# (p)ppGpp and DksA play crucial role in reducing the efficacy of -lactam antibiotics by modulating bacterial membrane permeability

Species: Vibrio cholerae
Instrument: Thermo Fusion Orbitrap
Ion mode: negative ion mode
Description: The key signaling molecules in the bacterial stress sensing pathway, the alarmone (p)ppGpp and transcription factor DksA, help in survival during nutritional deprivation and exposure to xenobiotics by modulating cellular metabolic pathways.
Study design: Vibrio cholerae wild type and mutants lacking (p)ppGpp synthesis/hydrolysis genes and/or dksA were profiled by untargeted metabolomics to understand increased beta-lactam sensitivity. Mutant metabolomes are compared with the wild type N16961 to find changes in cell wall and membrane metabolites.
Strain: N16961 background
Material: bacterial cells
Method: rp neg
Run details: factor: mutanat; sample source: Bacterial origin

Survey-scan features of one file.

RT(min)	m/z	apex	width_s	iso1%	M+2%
12.23	598.855	1.5e4	32	-	-
12.23	240.929	1.4e4	41	-	-
12.23	147.963	1.3e4	66	-	-
12.23	228.964	1.1e4	43	-	-
12.23	254.906	7.0e3	44	-	-
12.23	438.874	6.8e3	30	-	-
12.23	298.887	6.0e3	39	-	-
12.23	464.878	5.6e3	16	-	-
12.23	292.987	5.1e3	43	-	-
12.26	104.954	3.3e4	36	-	-
12.26	174.002	2.1e4	41	-	-
12.26	485.887	1.0e4	32	-	-
12.26	322.893	8.2e3	28	-	-
12.26	396.891	8.1e3	35	-	-
12.26	588.826	7.6e3	28	-	-
12.26	146.983	5.3e3	39	-	-
12.26	127.040	5.0e3	32	-	-
12.26	522.836	4.3e3	14	-	-
12.26	110.985	3.8e3	21	-	-
12.29	197.963	3.4e4	71	-	-
12.29	306.919	3.2e4	57	-	-
12.29	264.935	2.1e4	43	-	-
12.29	323.909	1.8e4	71	-	-
12.29	91.014	1.2e4	30	-	-
12.29	379.931	1.2e4	39	-	-
12.29	349.912	1.1e4	41	-	-
12.29	308.916	1.1e4	44	-	-
12.29	328.904	8.1e3	52	-	-
12.29	249.964	7.8e3	37	-	-
12.29	281.925	7.7e3	41	-	-
12.29	604.872	7.1e3	32	-	-
12.29	325.907	6.9e3	43	-	-
12.29	257.919	5.7e3	71	-	-
12.29	498.916	5.5e3	28	-	-
12.29	367.907	4.3e3	25	-	-
12.32	452.923	2.8e4	48	-	-
12.32	332.922	1.7e4	41	-	-
12.32	442.894	1.2e4	53	-	-
12.32	650.869	1.1e4	36	-	-
12.32	417.900	9.7e3	34	-	-
12.32	510.882	8.5e3	46	-	-
12.32	520.839	7.5e3	32	-	-
12.32	390.881	7.0e3	30	-	-
12.32	718.856	5.6e3	34	-	-
12.32	376.904	5.3e3	46	-	-
12.32	611.833	4.2e3	12	-	-
12.32	566.904	4.1e3	34	-	-
12.32	547.957	3.9e3	37	-	-
12.32	708.827	3.8e3	23	-	-
12.35	468.897	1.4e4	32	-	-
12.35	230.900	5.0e3	27	-	-
12.35	348.896	4.4e3	20	-	-
12.35	271.896	3.6e3	14	-	-
12.35	222.950	3.6e3	14	-	-
12.38	400.910	1.5e4	41	-	-
12.38	255.922	1.5e4	51	-	-
12.38	537.901	9.9e3	48	-	-
12.38	204.957	9.3e3	44	-	-
12.38	615.845	7.8e3	36	-	-
12.38	339.883	7.2e3	28	-	-
12.38	553.875	7.1e3	30	-	-
12.38	147.970	5.7e3	46	-	-
12.38	187.934	4.8e3	37	-	-
12.38	131.980	4.3e3	43	-	-
12.38	179.035	4.1e3	25	-	-
12.38	295.954	3.2e3	18	-	-
12.41	391.897	1.1e4	48	-	-
12.41	296.891	8.2e3	44	-	-
12.41	317.952	6.3e3	39	-	-
12.41	172.958	6.1e3	58	-	-
12.41	407.871	5.6e3	21	-	-
12.41	393.894	5.4e3	51	-	-
12.41	132.030	5.1e3	44	-	-
12.41	126.979	4.5e3	21	-	-
12.41	88.988	4.3e3	41	-	-
12.41	524.930	4.0e3	16	-	-
12.41	512.879	3.9e3	11	-	-
12.44	132.868	2.5e4	12	-	-
12.44	418.916	8.5e3	46	-	-
12.44	578.869	7.4e3	27	-	-
12.44	458.869	7.2e3	23	-	-
12.44	90.773	6.3e3	35	-	-
12.44	244.972	6.3e3	34	-	-
12.44	91.235	6.1e3	11	-	-
12.44	143.108	4.9e3	27	-	-
12.47	148.970	2.3e4	64	-	-
12.47	520.911	1.7e4	51	-	-
12.47	136.863	8.7e3	14	-	-
12.47	459.885	7.8e3	57	-	-
12.47	330.921	6.0e3	14	-	-
12.47	130.957	5.1e3	44	-	-
12.47	543.847	3.9e3	18	-	-
12.50	154.974	2.6e4	43	-	-
12.50	469.913	1.8e4	60	-	-
12.50	536.884	1.2e4	32	-	-
12.50	527.872	6.0e3	39	-	-
12.50	672.859	4.2e3	27	-	-
12.50	409.006	3.9e3	14	-	-
12.50	447.919	3.4e3	12	-	-
12.53	401.926	2.4e4	62	-	-
